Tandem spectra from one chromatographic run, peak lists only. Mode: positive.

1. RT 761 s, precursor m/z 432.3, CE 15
Tall (> 25 %): 222.1 387.2 388.2 432.3
Medium (5–25 %): 103.1 165.1 221.2 249.2 336.0 360.2 364.7 388.2 389.2 432.2

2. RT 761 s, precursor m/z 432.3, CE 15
Tall (> 25 %): 387.2 388.2 432.3
Medium (5–25 %): 103.1 136.1 165.1 222.1 249.2 267.2 388.2 389.2 389.2 432.2
Short (≤ 5 %): 194.2

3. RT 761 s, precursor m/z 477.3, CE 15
Tall (> 25 %): 294.2 432.2 477.3
Medium (5–25 %): 66.3 145.1 191.1 266.2 386.2 433.2 433.2
Short (≤ 5 %): 151.9 168.1 276.2 396.2

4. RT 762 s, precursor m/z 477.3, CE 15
Tall (> 25 %): 432.2 477.3
Medium (5–25 %): 163.1 192.1 276.2 294.2 294.2 386.2
Short (≤ 5 %): 138.1 173.1 191.1 295.2 414.2 433.2

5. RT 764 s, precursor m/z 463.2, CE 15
Tall (> 25 %): 418.2 463.2
Medium (5–25 %): 91.6 164.6 185.7 252.2 277.3 280.2 298.2 400.2 400.2 419.2 419.2 420.2

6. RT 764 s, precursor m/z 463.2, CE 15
Tall (> 25 %): 418.2 463.2 463.2
Medium (5–25 %): 121.1 177.1 180.1 234.2 234.7 279.2 307.3 406.0 419.2
Short (≤ 5 %): 57.5 325.7

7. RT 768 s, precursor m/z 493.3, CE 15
Tall (> 25 %): 432.2 433.2 493.3
Medium (5–25 %): 68.9 149.2 174.4 241.5 247.2 264.9 294.2 332.0 434.2 454.6 476.3

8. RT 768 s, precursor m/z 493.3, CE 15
Tall (> 25 %): 432.2 433.2 493.3
Medium (5–25 %): 105.1 163.1 166.1 276.2 294.2 294.2 323.7 415.2 431.2 434.2 435.7

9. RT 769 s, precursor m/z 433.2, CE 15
Tall (> 25 %): 222.2 387.2 388.2 433.2
Medium (5–25 %): 86.1 103.1 109.0 134.1 164.1 165.1 249.2 388.2 389.2 433.3

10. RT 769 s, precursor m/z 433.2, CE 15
Tall (> 25 %): 222.2 387.2 388.2 388.2 433.2 433.3
Medium (5–25 %): 97.1 103.1 137.1 164.1 249.2 389.2 390.2 433.2

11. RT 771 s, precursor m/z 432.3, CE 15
Tall (> 25 %): 387.2 388.2 388.2 432.3
Medium (5–25 %): 103.1 164.1 165.1 221.2 222.1 223.2 249.2 267.2 389.2 432.2

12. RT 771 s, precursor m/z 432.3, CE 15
Tall (> 25 %): 387.2 388.2 432.3
Medium (5–25 %): 103.1 165.1 222.1 222.2 223.2 242.1 249.2 267.2 387.3 388.2 432.2

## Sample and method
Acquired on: Waters SYNAPT G2-S
